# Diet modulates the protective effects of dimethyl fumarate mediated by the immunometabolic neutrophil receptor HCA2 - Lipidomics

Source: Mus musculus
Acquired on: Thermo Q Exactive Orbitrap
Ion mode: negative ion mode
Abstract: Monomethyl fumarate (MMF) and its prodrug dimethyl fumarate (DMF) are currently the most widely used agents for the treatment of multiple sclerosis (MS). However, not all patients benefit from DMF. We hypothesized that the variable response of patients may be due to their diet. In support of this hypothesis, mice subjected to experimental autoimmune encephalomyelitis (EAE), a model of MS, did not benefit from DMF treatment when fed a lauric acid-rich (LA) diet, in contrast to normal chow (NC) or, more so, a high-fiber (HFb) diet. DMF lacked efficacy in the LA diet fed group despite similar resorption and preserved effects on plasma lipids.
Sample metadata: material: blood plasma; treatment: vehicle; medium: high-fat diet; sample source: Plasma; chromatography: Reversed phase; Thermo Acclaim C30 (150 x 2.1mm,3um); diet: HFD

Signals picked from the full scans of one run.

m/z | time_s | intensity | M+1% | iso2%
1002.852 | 1215 | 3.8e4 | 67 | -
978.850 | 1223 | 4.2e5 | 67 | -
925.751 | 1223 | 2.8e5 | 66 | 27
899.735 | 1223 | 1.1e5 | 64 | 22
1390.050 | 1223 | 1.1e5 | 83 | 38
975.766 | 1223 | 8.9e4 | 73 | -
1074.881 | 1223 | 3.5e4 | 50 | -
1072.866 | 1223 | 3.5e4 | 79 | -
593.588 | 1226 | 4.2e4 | 46 | -
952.834 | 1228 | 3.9e5 | 67 | -
1094.920 | 1228 | 2.0e5 | - | -
1162.906 | 1228 | 4.7e4 | - | -
954.848 | 1231 | 2.9e5 | 55 | -
738.889 | 1231 | 8.6e4 | - | -
1107.906 | 1231 | 5.5e4 | 69 | -
996.820 | 1231 | 4.2e4 | 19 | -
1478.006 | 1231 | 4.2e4 | 94 | -
294.179 | 1231 | 3.8e4 | - | -
564.936 | 1231 | 3.4e4 | - | -
944.817 | 1231 | 3.4e4 | 73 | -
361.163 | 1234 | 7.4e5 | 22 | 3
520.910 | 1234 | 6.1e5 | 10 | 3
588.898 | 1234 | 5.4e5 | 12 | -
452.923 | 1234 | 2.6e5 | - | -
656.885 | 1234 | 2.5e5 | - | -
602.913 | 1234 | 2.5e5 | 12 | -
534.926 | 1234 | 2.5e5 | - | -
928.835 | 1234 | 2.3e5 | 57 | -
724.873 | 1234 | 1.4e5 | - | -
578.869 | 1234 | 1.3e5 | 7 | 33
670.901 | 1234 | 1.2e5 | 10 | -
510.881 | 1234 | 1.2e5 | - | -
466.938 | 1234 | 1.1e5 | - | -
378.153 | 1234 | 1.1e5 | - | -
1427.994 | 1234 | 1.1e5 | 78 | -
561.561 | 1234 | 1.0e5 | 48 | -
497.138 | 1234 | 9.8e4 | - | -
384.935 | 1234 | 9.6e4 | - | -
1454.008 | 1234 | 9.6e4 | 85 | -
316.947 | 1234 | 9.4e4 | - | -
792.860 | 1234 | 9.0e4 | 13 | -
429.151 | 1234 | 9.0e4 | - | -
565.125 | 1234 | 8.6e4 | - | -
646.857 | 1234 | 7.9e4 | - | -
1257.894 | 1234 | 6.7e4 | 78 | 35
633.113 | 1234 | 6.3e4 | - | -
806.876 | 1234 | 6.1e4 | - | -
860.848 | 1234 | 6.0e4 | 18 | -
714.844 | 1234 | 5.2e4 | - | -
616.929 | 1234 | 4.9e4 | - | -
592.885 | 1234 | 4.7e4 | - | -
1325.882 | 1234 | 4.5e4 | 102 | 36
874.864 | 1234 | 4.5e4 | - | -
351.134 | 1234 | 4.3e4 | 22 | -
782.832 | 1234 | 4.1e4 | - | -
548.941 | 1234 | 4.1e4 | - | -
918.805 | 1234 | 4.0e4 | 39 | -
524.897 | 1234 | 3.9e4 | - | -
1449.975 | 1234 | 3.6e4 | 70 | -
512.878 | 1234 | 3.4e4 | - | -
1393.870 | 1234 | 3.4e4 | 88 | -
1121.921 | 1237 | 4.5e5 | 74 | -
1189.908 | 1237 | 1.2e5 | 72 | -
998.877 | 1237 | 6.8e4 | 62 | -
1231.879 | 1237 | 4.2e4 | 77 | -
1163.894 | 1239 | 8.7e4 | 75 | -
1147.936 | 1239 | 4.4e4 | 78 | -
607.604 | 1239 | 3.9e4 | 42 | -
1095.906 | 1242 | 3.7e5 | 70 | 27
966.850 | 1242 | 2.6e5 | 78 | 26
293.176 | 1242 | 1.9e5 | - | -
1069.889 | 1242 | 6.2e4 | 76 | 25
974.876 | 1242 | 4.3e4 | 65 | -
927.766 | 1244 | 2.7e5 | 63 | 25
1053.885 | 1244 | 1.2e5 | 83 | 32
951.765 | 1244 | 6.5e4 | 77 | -
977.781 | 1244 | 5.0e4 | 70 | -
901.751 | 1246 | 2.0e5 | 62 | 20
942.850 | 1246 | 9.3e4 | 57 | -
1004.865 | 1246 | 6.6e4 | 69 | -
1430.005 | 1249 | 5.3e4 | 85 | 39
904.835 | 1252 | 1.1e5 | 61 | 29
1480.022 | 1252 | 4.2e4 | 74 | 54
930.850 | 1254 | 1.7e5 | 65 | -
311.169 | 1254 | 1.1e5 | 19 | -
1456.025 | 1254 | 1.0e5 | 79 | 43
459.328 | 1254 | 6.9e4 | - | -
970.835 | 1254 | 6.1e4 | 77 | 50
621.619 | 1254 | 4.5e4 | 45 | -
393.172 | 1254 | 4.1e4 | 21 | -
409.311 | 1254 | 3.8e4 | - | -
956.866 | 1257 | 5.3e5 | 62 | -
656.886 | 1257 | 4.8e5 | 12 | -
602.914 | 1257 | 4.0e5 | 13 | -
534.926 | 1257 | 3.3e5 | 9 | -
452.923 | 1257 | 3.2e5 | 9 | -
724.873 | 1257 | 3.1e5 | - | -
670.901 | 1257 | 2.3e5 | - | -
578.869 | 1257 | 2.1e5 | - | -
792.861 | 1257 | 1.8e5 | 13 | -
510.881 | 1257 | 1.7e5 | - | -
738.889 | 1257 | 1.6e5 | - | -
646.857 | 1257 | 1.5e5 | - | -
384.935 | 1257 | 1.4e5 | - | -
378.153 | 1257 | 1.3e5 | 36 | 6
466.938 | 1257 | 1.3e5 | - | -
316.947 | 1257 | 1.2e5 | - | -
339.200 | 1257 | 1.1e5 | 24 | -
860.849 | 1257 | 1.0e5 | - | -
497.138 | 1257 | 1.0e5 | 22 | -
806.876 | 1257 | 1.0e5 | - | -
714.844 | 1257 | 9.7e4 | - | -
565.126 | 1257 | 9.5e4 | 26 | -
1109.921 | 1257 | 9.1e4 | 79 | -
633.113 | 1257 | 8.2e4 | 27 | -
537.901 | 1257 | 7.8e4 | - | -
616.929 | 1257 | 7.5e4 | - | -
874.864 | 1257 | 7.3e4 | - | -
605.889 | 1257 | 7.1e4 | - | -
592.885 | 1257 | 6.8e4 | - | -
782.832 | 1257 | 6.8e4 | - | -
548.942 | 1257 | 6.6e4 | - | -
701.101 | 1257 | 6.3e4 | - | -
580.866 | 1257 | 6.2e4 | - | -
946.836 | 1257 | 6.1e4 | 69 | -
524.897 | 1257 | 6.0e4 | - | -
564.936 | 1257 | 5.8e4 | - | -
684.917 | 1257 | 5.5e4 | - | -
660.872 | 1257 | 5.5e4 | - | -
512.878 | 1257 | 5.2e4 | - | -
630.886 | 1257 | 5.0e4 | - | -
769.088 | 1257 | 5.0e4 | - | -
728.860 | 1257 | 4.9e4 | - | -
648.854 | 1257 | 4.9e4 | - | -
632.924 | 1257 | 4.5e4 | - | -
496.949 | 1257 | 4.5e4 | - | -
850.820 | 1257 | 4.5e4 | - | -
996.823 | 1257 | 4.4e4 | - | -
918.807 | 1257 | 4.4e4 | - | -
1010.839 | 1257 | 4.4e4 | - | -
698.873 | 1257 | 4.1e4 | - | -
442.894 | 1257 | 4.1e4 | - | -
673.876 | 1257 | 4.1e4 | - | -
752.904 | 1257 | 4.0e4 | - | -
796.847 | 1257 | 3.8e4 | - | -
716.842 | 1257 | 3.7e4 | - | -
562.898 | 1257 | 3.7e4 | - | -
820.892 | 1257 | 3.4e4 | - | -
1078.827 | 1257 | 3.3e4 | - | -
1006.881 | 1260 | 9.7e4 | 76 | 28
944.864 | 1263 | 6.0e4 | 63 | -
589.593 | 1266 | 8.4e4 | - | -
929.782 | 1266 | 7.5e4 | 70 | -
1259.909 | 1266 | 3.6e4 | 72 | 26
1123.936 | 1268 | 4.6e5 | 69 | 29
1418.101 | 1268 | 9.2e4 | 90 | 51
1191.924 | 1268 | 9.2e4 | 73 | 27
635.635 | 1268 | 3.6e4 | 40 | -
932.866 | 1271 | 3.0e5 | 62 | 23
958.880 | 1271 | 2.6e5 | 70 | -
1097.920 | 1271 | 1.5e5 | 68 | 24
527.447 | 1271 | 4.5e4 | - | -
717.583 | 1277 | 6.9e4 | 50 | -
946.881 | 1280 | 5.8e4 | 63 | 30
649.651 | 1282 | 4.8e4 | 48 | 12
931.798 | 1282 | 4.1e4 | 51 | -
663.666 | 1282 | 3.4e4 | 46 | 11
1486.163 | 1285 | 1.9e5 | 102 | 57
960.897 | 1285 | 1.4e5 | 74 | 24
656.886 | 1285 | 8.4e4 | - | -
617.624 | 1285 | 5.6e4 | - | -
724.874 | 1285 | 5.4e4 | - | -
378.153 | 1285 | 5.1e4 | - | -
497.139 | 1285 | 5.0e4 | - | -
429.151 | 1285 | 5.0e4 | - | -
578.869 | 1285 | 4.8e4 | - | -
670.902 | 1285 | 4.6e4 | - | -
510.881 | 1285 | 4.1e4 | - | -
1554.151 | 1285 | 3.6e4 | 110 | -
565.126 | 1285 | 3.4e4 | - | -
352.853 | 1291 | 3.7e4 | - | -
1365.974 | 1291 | 3.6e4 | - | -
366.869 | 1291 | 3.4e4 | - | -
677.682 | 1299 | 4.2e4 | 54 | -
925.803 | 1299 | 3.4e4 | 70 | -
1554.227 | 1302 | 1.4e5 | 111 | 62
1126.955 | 1302 | 6.0e4 | 40 | 10
520.911 | 1304 | 7.0e5 | 9 | 3
656.887 | 1304 | 4.8e5 | 12 | -
602.914 | 1304 | 3.4e5 | 12 | 4
724.874 | 1304 | 3.2e5 | 13 | -
534.927 | 1304 | 2.8e5 | 10 | -
670.902 | 1304 | 2.3e5 | 10 | -
578.870 | 1304 | 2.2e5 | - | -
646.858 | 1304 | 1.8e5 | - | -
792.862 | 1304 | 1.8e5 | - | -
325.185 | 1304 | 1.8e5 | 20 | -
510.882 | 1304 | 1.6e5 | 9 | 37
738.890 | 1304 | 1.6e5 | - | -
714.845 | 1304 | 1.2e5 | - | -
860.850 | 1304 | 1.1e5 | 15 | -
806.877 | 1304 | 1.1e5 | - | -
378.154 | 1304 | 9.4e4 | - | -
316.948 | 1304 | 9.4e4 | - | -
928.837 | 1304 | 8.9e4 | - | -
384.936 | 1304 | 8.6e4 | - | -
362.167 | 1304 | 8.4e4 | - | -
565.126 | 1304 | 8.4e4 | 24 | -
497.139 | 1304 | 8.3e4 | 18 | -
782.833 | 1304 | 8.3e4 | - | -
592.886 | 1304 | 8.0e4 | - | -
429.151 | 1304 | 7.8e4 | 18 | -
660.873 | 1304 | 7.6e4 | - | -
580.867 | 1304 | 7.1e4 | - | -
874.866 | 1304 | 7.0e4 | - | -
633.114 | 1304 | 6.9e4 | - | -
616.930 | 1304 | 6.4e4 | - | -
728.861 | 1304 | 6.3e4 | - | -
701.102 | 1304 | 5.9e4 | - | -
850.820 | 1304 | 5.8e4 | - | -
524.898 | 1304 | 5.6e4 | - | -
769.089 | 1304 | 5.4e4 | - | -
630.887 | 1304 | 5.4e4 | - | -
648.855 | 1304 | 5.2e4 | - | -
942.853 | 1304 | 5.1e4 | - | -
564.937 | 1304 | 4.9e4 | - | -
548.942 | 1304 | 4.8e4 | - | -
796.848 | 1304 | 4.8e4 | - | -
716.843 | 1304 | 4.6e4 | - | -
996.825 | 1304 | 4.4e4 | - | -
632.925 | 1304 | 4.4e4 | - | -
684.918 | 1304 | 4.3e4 | - | -
379.157 | 1304 | 4.1e4 | 18 | -
752.905 | 1304 | 3.9e4 | - | -
698.874 | 1304 | 3.8e4 | - | -
442.895 | 1304 | 3.7e4 | - | -
918.808 | 1304 | 3.6e4 | - | -
351.135 | 1304 | 3.5e4 | 21 | 28
1622.216 | 1304 | 3.4e4 | 112 | 56
1010.841 | 1304 | 3.4e4 | - | -
578.871 | 1326 | 3.2e5 | - | -
510.883 | 1326 | 2.2e5 | - | -
315.042 | 1326 | 8.9e4 | 12 | -
497.140 | 1326 | 8.5e4 | 27 | -
633.115 | 1326 | 8.4e4 | - | -
378.154 | 1326 | 7.3e4 | - | -
429.152 | 1326 | 7.1e4 | 18 | -
630.888 | 1326 | 7.0e4 | - | -
568.842 | 1326 | 6.7e4 | - | -
442.895 | 1326 | 5.7e4 | - | -
496.951 | 1326 | 4.2e4 | - | -
562.899 | 1326 | 4.0e4 | - | -
469.914 | 1326 | 3.6e4 | - | -
648.856 | 1330 | 9.5e4 | - | -
565.127 | 1330 | 9.2e4 | - | -
769.090 | 1330 | 7.8e4 | 29 | -
704.819 | 1330 | 6.1e4 | - | -
636.830 | 1330 | 5.9e4 | - | -
687.894 | 1330 | 4.6e4 | - | -
731.836 | 1330 | 4.5e4 | - | -
595.861 | 1330 | 4.2e4 | - | -
774.804 | 1330 | 4.0e4 | - | -
570.839 | 1330 | 4.0e4 | - | -
799.823 | 1330 | 4.0e4 | - | -
706.816 | 1330 | 3.9e4 | - | -
742.877 | 1330 | 3.5e4 | - | -
330.964 | 1330 | 3.4e4 | - | -
772.807 | 1333 | 5.9e4 | - | -
916.855 | 1333 | 4.8e4 | - | -
946.840 | 1333 | 4.4e4 | - | -
1002.813 | 1333 | 3.7e4 | - | -
537.902 | 1335 | 1.0e5 | - | -
632.926 | 1335 | 7.5e4 | - | -
902.839 | 1335 | 6.6e4 | - | -
768.902 | 1335 | 6.3e4 | - | -
782.915 | 1335 | 5.2e4 | - | -
918.890 | 1335 | 4.4e4 | - | -
787.849 | 1335 | 4.1e4 | - | -
719.861 | 1335 | 3.8e4 | - | -
1040.853 | 1335 | 3.7e4 | - | -
976.769 | 1335 | 3.6e4 | - | -
714.846 | 1338 | 3.2e5 | 15 | 36
646.859 | 1338 | 3.2e5 | 10 | -
782.834 | 1338 | 2.6e5 | 16 | 37
850.822 | 1338 | 2.1e5 | 17 | 35
728.862 | 1338 | 1.5e5 | - | -
605.890 | 1338 | 1.4e5 | 14 | -
796.850 | 1338 | 1.3e5 | 14 | 35
660.874 | 1338 | 1.3e5 | 13 | 30
316.948 | 1338 | 1.3e5 | - | -
864.838 | 1338 | 1.3e5 | - | -
673.878 | 1338 | 1.2e5 | 22 | -
592.886 | 1338 | 1.2e5 | - | -
741.865 | 1338 | 1.0e5 | - | -
580.868 | 1338 | 9.7e4 | - | -
701.103 | 1338 | 8.8e4 | - | -
809.853 | 1338 | 8.1e4 | 47 | -
698.875 | 1338 | 7.9e4 | 36 | -
837.078 | 1338 | 7.9e4 | 30 | -
861.857 | 1338 | 7.5e4 | - | -
512.880 | 1338 | 7.4e4 | - | -
877.840 | 1338 | 7.1e4 | 55 | -
524.898 | 1338 | 6.8e4 | - | -
700.914 | 1338 | 6.7e4 | 23 | -
973.055 | 1338 | 5.7e4 | 39 | -
690.884 | 1338 | 5.4e4 | - | -
714.929 | 1338 | 5.4e4 | - | -
850.905 | 1338 | 5.4e4 | - | -
755.881 | 1338 | 4.8e4 | - | -
730.860 | 1338 | 4.7e4 | - | -
866.837 | 1338 | 4.6e4 | - | -
823.869 | 1338 | 4.5e4 | - | -
1041.041 | 1338 | 4.3e4 | - | -
840.874 | 1338 | 4.1e4 | - | -
894.846 | 1338 | 4.1e4 | - | -
398.952 | 1338 | 4.1e4 | - | -
663.850 | 1338 | 3.8e4 | - | -
594.884 | 1338 | 3.7e4 | - | -
959.848 | 1338 | 3.7e4 | - | -
644.904 | 1338 | 3.5e4 | - | -
918.810 | 1341 | 1.9e5 | - | -
986.796 | 1341 | 1.3e5 | - | -
932.826 | 1341 | 1.1e5 | 20 | 37
1054.783 | 1341 | 9.1e4 | 22 | 48
766.862 | 1341 | 8.9e4 | 31 | -
905.066 | 1341 | 7.3e4 | - | -
920.807 | 1341 | 7.0e4 | - | -
834.850 | 1341 | 6.8e4 | 44 | -
945.828 | 1341 | 6.7e4 | - | -
1136.787 | 1341 | 6.3e4 | 26 | -
875.872 | 1341 | 5.6e4 | 39 | -
826.858 | 1341 | 5.4e4 | - | -
619.906 | 1341 | 5.3e4 | - | -
1013.817 | 1341 | 5.3e4 | 65 | -
794.864 | 1341 | 5.3e4 | - | -
836.890 | 1341 | 5.2e4 | 41 | -
780.879 | 1341 | 5.1e4 | - | -
891.859 | 1341 | 5.1e4 | - | -
904.879 | 1341 | 5.0e4 | 38 | -
908.782 | 1341 | 4.8e4 | - | -
712.891 | 1341 | 4.8e4 | - | -
840.795 | 1341 | 4.3e4 | - | -
786.819 | 1341 | 4.1e4 | - | -
908.863 | 1341 | 3.8e4 | - | -
772.886 | 1341 | 3.7e4 | - | -
551.918 | 1341 | 3.4e4 | - | -
1000.812 | 1344 | 1.0e5 | 26 | -
1068.798 | 1344 | 8.1e4 | - | -
929.845 | 1344 | 6.5e4 | - | -
758.871 | 1344 | 6.4e4 | - | -
1122.769 | 1344 | 6.2e4 | - | -
848.867 | 1344 | 5.2e4 | - | -
988.793 | 1344 | 4.9e4 | - | -
970.827 | 1344 | 4.3e4 | - | -
1038.816 | 1344 | 3.7e4 | - | -
760.865 | 1344 | 3.6e4 | - | -
1027.838 | 1344 | 3.4e4 | - | -
564.938 | 1347 | 6.2e4 | - | -
844.587 | 1349 | 6.6e4 | - | -
658.396 | 1349 | 6.1e4 | - | -
872.619 | 1349 | 3.9e4 | - | -
816.556 | 1349 | 3.9e4 | - | -
826.586 | 1349 | 3.5e4 | - | -
311.202 | 1363 | 5.1e4 | - | -
666.370 | 1369 | 3.6e4 | - | -
964.828 | 1380 | 3.4e4 | - | -
676.399 | 1403 | 1.2e5 | - | -
676.398 | 1419 | 2.0e5 | 45 | -
648.367 | 1419 | 1.3e5 | - | -
705.433 | 1419 | 6.8e4 | - | -
1277.084 | 1419 | 4.7e4 | - | -
700.444 | 1419 | 3.6e4 | - | -
676.398 | 1428 | 1.6e5 | 42 | 38
704.430 | 1428 | 1.5e5 | - | -
648.367 | 1428 | 1.0e5 | 44 | -
658.396 | 1428 | 8.6e4 | - | -
760.493 | 1428 | 7.7e4 | - | -
666.369 | 1428 | 6.9e4 | - | -
1136.926 | 1428 | 4.7e4 | - | -
694.401 | 1428 | 4.4e4 | - | -
1249.050 | 1428 | 4.1e4 | - | -
734.460 | 1428 | 4.0e4 | - | -
1126.898 | 1428 | 3.6e4 | - | -
722.433 | 1428 | 3.4e4 | - | -
1204.774 | 1443 | 4.4e4 | - | -
998.822 | 1449 | 4.0e4 | - | -
867.857 | 1454 | 4.3e4 | - | -
935.847 | 1454 | 3.8e4 | - | -
962.836 | 1468 | 4.1e4 | - | -
1030.823 | 1468 | 3.8e4 | - | -
1037.829 | 1470 | 3.8e4 | - | -
765.877 | 1473 | 4.8e4 | - | -
753.855 | 1473 | 3.6e4 | - | -
1065.817 | 1480 | 4.6e4 | - | -
976.850 | 1485 | 3.5e4 | - | -
969.841 | 1488 | 3.9e4 | - | -
1190.756 | 1490 | 4.5e4 | 46 | -
1258.744 | 1492 | 3.6e4 | 49 | -
1098.806 | 1497 | 3.9e4 | - | -
833.865 | 1502 | 6.1e4 | - | -
